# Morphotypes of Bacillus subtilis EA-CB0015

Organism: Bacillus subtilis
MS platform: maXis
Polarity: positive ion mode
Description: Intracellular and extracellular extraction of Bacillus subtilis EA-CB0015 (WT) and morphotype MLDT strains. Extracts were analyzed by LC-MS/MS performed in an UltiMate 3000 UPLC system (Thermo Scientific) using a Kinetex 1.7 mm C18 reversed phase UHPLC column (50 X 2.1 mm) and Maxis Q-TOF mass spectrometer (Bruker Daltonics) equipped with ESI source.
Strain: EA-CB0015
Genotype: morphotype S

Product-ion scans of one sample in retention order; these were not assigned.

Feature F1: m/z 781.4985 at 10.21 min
124.091 (12), 198.975 (100), 216.985 (12), 304.972 (7), 495.266 (11), 498.220 (9), 551.315 (10), 552.331 (11), 565.518 (28), 566.506 (10), 607.389 (13), 608.386 (10), 663.450 (14), 781.498 (47)

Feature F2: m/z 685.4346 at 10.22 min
685.435 (100)

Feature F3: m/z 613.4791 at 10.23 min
282.280 (2), 283.114 (1), 361.197 (6), 362.191 (1), 365.188 (2), 391.309 (2), 465.143 (1), 543.440 (5), 544.426 (2), 557.344 (2), 557.415 (13), 558.421 (7), 585.450 (3), 613.481 (100)

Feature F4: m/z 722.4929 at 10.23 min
439.200 (10), 495.264 (50), 496.267 (14), 551.327 (50), 552.330 (20), 553.333 (4), 607.391 (37), 608.393 (17), 609.397 (3), 663.452 (19), 664.456 (8), 665.464 (3), 685.434 (100), 686.439 (5)

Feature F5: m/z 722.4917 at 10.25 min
439.202 (12), 495.264 (64), 496.268 (18), 497.271 (3), 551.328 (61), 552.330 (22), 553.334 (5), 607.391 (48), 608.393 (17), 609.398 (4), 663.453 (21), 664.455 (9), 685.435 (100), 686.437 (5)

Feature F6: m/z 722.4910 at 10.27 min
439.201 (10), 440.203 (3), 495.265 (53), 496.266 (14), 497.273 (3), 551.328 (48), 552.330 (16), 553.335 (4), 607.390 (35), 608.394 (17), 663.455 (18), 664.458 (8), 685.436 (100), 686.442 (5)

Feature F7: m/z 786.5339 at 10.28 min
122.099 (4), 123.095 (7), 124.089 (100), 125.088 (16), 195.004 (6), 198.974 (3), 495.263 (17), 496.273 (4), 551.328 (14), 552.324 (5), 607.389 (13), 608.393 (6), 663.451 (6), 664.462 (3)

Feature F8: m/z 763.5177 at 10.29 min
98.077 (10), 100.115 (8), 101.075 (100), 102.080 (3), 102.131 (11), 194.971 (3), 195.003 (62), 196.006 (6), 198.970 (6), 300.273 (3), 495.272 (6), 551.327 (4), 566.521 (5), 697.297 (3)

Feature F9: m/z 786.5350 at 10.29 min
123.096 (4), 124.089 (100), 125.086 (19), 195.005 (8), 198.974 (2), 495.262 (11), 496.253 (3), 551.326 (12), 552.332 (4), 607.392 (11), 608.395 (4), 663.456 (8)

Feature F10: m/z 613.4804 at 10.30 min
123.045 (4), 184.103 (3), 213.039 (4), 266.151 (3), 293.178 (4), 310.314 (4), 543.436 (15), 544.436 (6), 557.414 (47), 558.383 (4), 558.437 (9), 559.420 (3), 611.522 (7), 613.478 (100)

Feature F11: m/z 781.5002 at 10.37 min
198.975 (100), 200.977 (7), 216.984 (12), 438.208 (8), 495.260 (24), 511.236 (10), 551.300 (10), 551.329 (11), 551.525 (7), 552.322 (13), 565.512 (19), 566.543 (7), 607.395 (10), 781.502 (48)

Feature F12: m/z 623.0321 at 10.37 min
290.930 (14), 331.951 (28), 351.949 (12), 393.969 (18), 413.975 (15), 415.973 (26), 455.977 (13), 475.990 (26), 477.991 (36), 539.960 (15), 540.009 (100), 558.019 (43), 563.473 (14), 623.035 (77)

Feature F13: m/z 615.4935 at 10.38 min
99.046 (1), 247.137 (2), 361.195 (1), 363.210 (3), 391.315 (1), 473.348 (1), 557.416 (2), 558.431 (1), 571.434 (5), 572.445 (2), 587.458 (1), 588.465 (1), 613.479 (17), 615.496 (100)

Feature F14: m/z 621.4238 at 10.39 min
331.953 (13), 352.944 (13), 393.972 (31), 413.972 (16), 415.970 (18), 475.993 (18), 477.985 (34), 539.937 (9), 540.003 (100), 541.019 (12), 558.016 (26), 563.462 (10), 618.414 (10), 618.502 (32)

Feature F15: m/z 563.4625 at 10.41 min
123.045 (10), 197.077 (10), 253.103 (8), 282.275 (21), 285.242 (10), 299.290 (7), 310.305 (10), 311.312 (10), 560.407 (10), 560.518 (100), 561.337 (9), 561.463 (11), 561.522 (47), 563.457 (43)

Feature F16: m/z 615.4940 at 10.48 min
181.085 (3), 220.098 (2), 339.148 (2), 361.206 (2), 363.215 (3), 455.391 (9), 487.161 (2), 557.408 (2), 559.521 (12), 560.506 (3), 613.360 (2), 613.410 (6), 613.481 (49), 615.494 (100)

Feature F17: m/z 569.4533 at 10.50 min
125.043 (2), 165.058 (2), 183.060 (2), 209.078 (2), 237.112 (2), 283.275 (4), 305.024 (2), 311.300 (2), 317.167 (4), 339.141 (2), 363.196 (2), 437.221 (2), 474.180 (2), 569.452 (100)

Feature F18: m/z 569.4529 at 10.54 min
175.033 (4), 192.052 (3), 204.971 (3), 211.089 (3), 244.915 (4), 247.002 (3), 268.255 (3), 281.136 (3), 283.269 (4), 317.165 (4), 318.180 (4), 345.129 (3), 470.279 (4), 569.456 (100)

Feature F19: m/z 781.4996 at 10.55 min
176.993 (7), 195.101 (4), 198.976 (100), 216.990 (9), 223.093 (4), 293.137 (5), 329.178 (4), 331.218 (5), 343.218 (5), 370.045 (5), 485.486 (5), 565.515 (15), 566.533 (7), 781.496 (49)

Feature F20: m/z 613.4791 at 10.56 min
175.038 (3), 181.080 (4), 189.017 (4), 193.079 (8), 209.080 (8), 237.082 (3), 282.283 (6), 288.111 (3), 313.160 (3), 361.197 (7), 455.390 (6), 529.423 (3), 611.447 (3), 613.482 (100)

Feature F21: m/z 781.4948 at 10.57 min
158.963 (7), 176.999 (5), 197.073 (5), 198.974 (100), 239.091 (5), 329.236 (6), 349.168 (6), 495.253 (5), 565.516 (17), 566.525 (6), 593.532 (5), 708.426 (5), 725.443 (6), 781.495 (48)

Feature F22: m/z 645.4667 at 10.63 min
137.061 (4), 247.109 (4), 265.112 (4), 299.256 (7), 303.089 (5), 321.244 (4), 451.249 (4), 577.415 (4), 577.483 (100), 578.431 (6), 578.481 (66), 579.485 (11), 590.400 (4), 643.462 (4)

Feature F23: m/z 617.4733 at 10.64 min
190.998 (3), 194.964 (3), 205.022 (4), 247.162 (4), 249.108 (4), 265.142 (3), 279.145 (3), 345.164 (3), 577.497 (4), 614.486 (7), 615.486 (23), 615.567 (5), 615.585 (6), 617.474 (100)

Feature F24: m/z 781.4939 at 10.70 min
158.964 (10), 184.980 (9), 198.975 (100), 199.977 (8), 216.990 (7), 293.130 (7), 437.206 (10), 490.261 (7), 497.246 (8), 517.286 (8), 565.519 (10), 566.529 (9), 707.459 (9), 781.504 (69)

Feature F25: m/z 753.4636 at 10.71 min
198.974 (100), 200.028 (8), 209.080 (9), 216.986 (13), 287.196 (11), 312.322 (8), 313.273 (7), 333.163 (7), 497.228 (7), 537.470 (10), 565.522 (11), 709.381 (8), 751.509 (12), 753.466 (48)

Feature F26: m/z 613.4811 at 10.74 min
188.996 (1), 237.101 (1), 239.093 (1), 251.134 (1), 274.144 (1), 282.274 (1), 313.272 (2), 327.336 (1), 361.195 (4), 472.389 (1), 527.369 (2), 559.508 (1), 611.466 (1), 613.481 (100)

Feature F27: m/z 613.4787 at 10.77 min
132.102 (1), 132.994 (1), 221.114 (1), 282.285 (1), 283.281 (1), 309.966 (1), 310.315 (1), 323.148 (1), 361.193 (2), 363.206 (1), 585.448 (3), 586.445 (1), 587.455 (1), 613.479 (100)

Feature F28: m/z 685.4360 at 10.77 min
120.973 (4), 132.987 (7), 145.028 (4), 205.077 (4), 263.175 (4), 323.184 (4), 327.072 (4), 327.101 (5), 360.029 (4), 397.259 (4), 401.168 (4), 507.879 (4), 682.607 (5), 685.430 (100)

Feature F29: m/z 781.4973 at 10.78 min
124.086 (9), 158.965 (12), 198.975 (100), 199.975 (6), 216.989 (11), 226.952 (7), 271.112 (9), 283.136 (7), 307.107 (7), 321.239 (8), 497.217 (16), 562.253 (6), 707.435 (7), 781.492 (63)

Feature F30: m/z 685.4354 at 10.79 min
121.065 (4), 176.062 (6), 179.095 (3), 181.088 (4), 184.881 (4), 191.113 (4), 277.141 (7), 309.043 (4), 362.155 (4), 455.352 (4), 565.519 (5), 614.485 (4), 683.405 (4), 685.436 (100)

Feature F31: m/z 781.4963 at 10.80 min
158.962 (11), 174.998 (5), 176.997 (6), 193.079 (5), 198.974 (100), 199.981 (9), 236.988 (4), 304.971 (4), 329.243 (7), 423.187 (6), 475.240 (6), 497.220 (8), 565.515 (4), 781.492 (50)

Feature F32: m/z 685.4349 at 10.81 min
125.089 (3), 132.986 (3), 195.100 (4), 197.071 (4), 198.970 (3), 247.205 (3), 261.039 (3), 281.119 (4), 285.071 (3), 359.056 (3), 429.182 (3), 514.284 (3), 615.497 (3), 685.440 (100)

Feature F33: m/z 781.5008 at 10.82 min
158.967 (8), 162.051 (5), 176.966 (5), 198.974 (100), 199.982 (7), 251.242 (4), 293.230 (5), 329.239 (4), 391.235 (5), 423.186 (5), 475.238 (6), 565.520 (9), 566.516 (7), 781.496 (49)

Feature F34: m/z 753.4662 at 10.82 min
109.104 (4), 176.990 (7), 198.974 (100), 216.980 (6), 225.221 (6), 231.058 (4), 237.109 (6), 287.197 (4), 475.235 (7), 497.230 (6), 527.355 (4), 537.497 (10), 565.521 (6), 753.476 (56)

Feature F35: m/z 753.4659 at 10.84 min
154.064 (6), 198.974 (100), 216.985 (10), 267.119 (5), 279.125 (5), 287.198 (10), 313.261 (6), 379.071 (5), 475.240 (6), 511.241 (5), 537.492 (6), 538.482 (7), 565.533 (5), 753.473 (39)

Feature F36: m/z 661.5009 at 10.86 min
132.987 (4), 195.009 (7), 209.073 (5), 253.098 (5), 257.087 (3), 336.215 (6), 409.222 (6), 495.220 (5), 495.271 (5), 577.472 (4), 591.490 (11), 592.501 (7), 659.522 (9), 661.503 (100)

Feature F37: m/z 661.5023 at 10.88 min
149.134 (1), 151.078 (1), 226.951 (1), 286.223 (1), 301.137 (1), 308.158 (1), 319.189 (1), 320.187 (1), 393.183 (1), 409.213 (2), 503.390 (1), 519.365 (1), 659.504 (1), 661.501 (100)

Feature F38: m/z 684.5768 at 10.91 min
99.044 (43), 101.076 (39), 155.038 (36), 176.069 (43), 183.067 (100), 209.083 (39), 225.141 (38), 253.006 (35), 307.197 (37), 338.882 (37), 383.075 (38), 437.031 (37), 454.365 (48), 615.497 (36)

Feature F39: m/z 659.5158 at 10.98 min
123.043 (3), 257.073 (3), 291.158 (3), 327.154 (3), 456.211 (3), 545.414 (15), 546.440 (3), 559.460 (3), 591.490 (28), 592.495 (8), 604.461 (3), 631.499 (4), 656.600 (4), 659.519 (100)

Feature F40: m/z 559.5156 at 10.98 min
121.062 (6), 163.056 (4), 170.033 (4), 171.138 (4), 177.070 (5), 211.083 (4), 275.085 (5), 291.118 (5), 333.209 (5), 397.177 (4), 437.189 (5), 451.204 (4), 480.401 (5), 559.516 (100)

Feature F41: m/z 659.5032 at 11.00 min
181.081 (4), 212.000 (3), 239.089 (3), 294.135 (3), 298.161 (3), 335.169 (3), 336.219 (4), 410.224 (3), 545.421 (15), 546.421 (4), 591.494 (100), 592.422 (6), 592.500 (33), 593.500 (10)

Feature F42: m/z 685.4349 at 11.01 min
95.090 (8), 163.116 (7), 165.095 (5), 195.006 (5), 250.141 (5), 265.179 (5), 295.119 (7), 363.249 (7), 369.178 (5), 587.097 (5), 615.496 (29), 616.486 (16), 683.547 (5), 685.437 (100)

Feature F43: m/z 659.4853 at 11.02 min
162.993 (5), 223.095 (5), 262.079 (5), 287.199 (6), 299.258 (7), 313.264 (6), 327.287 (12), 355.093 (6), 409.210 (6), 545.413 (8), 546.426 (7), 591.493 (100), 592.498 (61), 593.510 (7)

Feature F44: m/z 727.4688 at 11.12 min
195.005 (100), 198.975 (11), 329.155 (7), 429.219 (7), 496.248 (9), 537.484 (21), 539.493 (7), 591.496 (62), 592.497 (28), 685.352 (11), 685.440 (94), 686.435 (36), 687.445 (21), 725.448 (19)

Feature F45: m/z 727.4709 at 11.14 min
195.003 (100), 198.970 (23), 237.109 (8), 379.175 (7), 537.472 (13), 538.485 (8), 565.527 (7), 591.492 (57), 592.501 (20), 685.432 (49), 686.443 (37), 687.437 (11), 725.426 (13), 725.455 (15)

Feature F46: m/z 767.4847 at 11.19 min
97.109 (7), 133.987 (7), 139.156 (6), 198.974 (100), 209.063 (6), 216.991 (7), 226.950 (10), 238.980 (6), 265.098 (7), 365.164 (8), 369.197 (6), 437.192 (6), 579.535 (6), 767.484 (57)

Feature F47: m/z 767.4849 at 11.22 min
177.089 (11), 184.885 (8), 198.975 (100), 199.987 (13), 216.983 (10), 217.050 (9), 226.955 (16), 251.117 (8), 475.241 (10), 489.261 (9), 551.485 (8), 579.536 (9), 765.488 (8), 767.483 (55)

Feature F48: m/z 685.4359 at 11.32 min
95.085 (5), 123.043 (6), 181.089 (3), 221.118 (4), 231.056 (4), 239.086 (5), 247.019 (3), 299.092 (4), 338.158 (4), 495.424 (3), 559.499 (4), 615.501 (5), 683.377 (4), 685.435 (100)

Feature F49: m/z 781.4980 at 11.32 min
175.957 (5), 176.991 (14), 198.974 (100), 216.975 (10), 249.115 (4), 256.969 (5), 295.115 (5), 299.121 (4), 377.195 (5), 475.246 (7), 523.290 (4), 534.305 (4), 565.523 (9), 781.495 (45)

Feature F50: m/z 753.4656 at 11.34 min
116.074 (5), 176.999 (7), 198.975 (100), 205.046 (5), 216.955 (5), 216.984 (16), 226.950 (6), 301.208 (10), 313.272 (5), 475.246 (5), 497.236 (6), 537.491 (5), 565.526 (4), 753.466 (38)

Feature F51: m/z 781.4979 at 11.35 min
132.984 (8), 167.064 (7), 198.974 (100), 204.072 (6), 216.978 (10), 226.952 (10), 281.179 (7), 369.161 (7), 423.184 (7), 465.237 (10), 475.234 (7), 483.245 (8), 497.213 (7), 781.495 (50)

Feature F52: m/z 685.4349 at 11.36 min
123.042 (4), 173.076 (5), 193.080 (6), 210.067 (5), 235.128 (5), 237.101 (9), 239.083 (5), 252.109 (5), 277.056 (7), 288.195 (4), 329.764 (4), 618.520 (5), 683.359 (5), 685.434 (100)

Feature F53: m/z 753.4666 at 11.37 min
176.996 (5), 198.931 (5), 198.975 (100), 216.980 (11), 226.946 (6), 423.191 (6), 424.207 (5), 475.243 (8), 489.258 (5), 497.177 (4), 537.480 (10), 538.482 (6), 685.429 (5), 753.464 (71)

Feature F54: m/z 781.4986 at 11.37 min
176.066 (7), 176.989 (9), 198.928 (7), 198.974 (100), 216.986 (12), 226.958 (8), 315.246 (9), 328.050 (6), 415.179 (7), 437.197 (9), 476.245 (7), 497.226 (7), 573.071 (7), 781.498 (60)

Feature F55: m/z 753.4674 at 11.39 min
158.971 (5), 181.083 (8), 198.930 (4), 198.974 (100), 216.988 (7), 267.130 (5), 299.251 (6), 319.997 (4), 475.250 (5), 497.223 (7), 537.486 (5), 563.331 (4), 565.520 (6), 753.459 (41)

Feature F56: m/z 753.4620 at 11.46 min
175.036 (6), 198.974 (100), 216.986 (9), 423.167 (8), 437.186 (6), 475.246 (7), 489.261 (7), 497.225 (11), 709.381 (71), 710.388 (32), 711.379 (66), 712.378 (32), 713.392 (8), 753.464 (74)

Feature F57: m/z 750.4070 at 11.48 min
195.004 (3), 198.976 (9), 694.350 (2), 695.353 (2), 709.247 (2), 709.380 (100), 710.382 (47), 711.378 (52), 712.389 (16), 713.385 (3), 750.408 (2)

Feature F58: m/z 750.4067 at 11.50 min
693.349 (2), 709.382 (100), 710.387 (45), 711.382 (51), 712.385 (13)

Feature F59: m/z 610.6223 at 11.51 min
281.290 (21), 282.277 (100), 283.281 (23), 299.306 (31), 300.301 (4), 309.326 (14), 310.309 (73), 311.267 (4), 311.313 (21), 327.339 (31), 328.341 (7), 547.553 (4), 565.568 (18), 566.568 (6)

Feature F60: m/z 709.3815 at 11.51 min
109.970 (7), 163.074 (8), 323.136 (7), 439.201 (9), 495.264 (36), 551.329 (31), 552.329 (9), 553.334 (9), 607.400 (21), 608.385 (17), 663.460 (25), 693.343 (8), 707.525 (9), 709.384 (100)
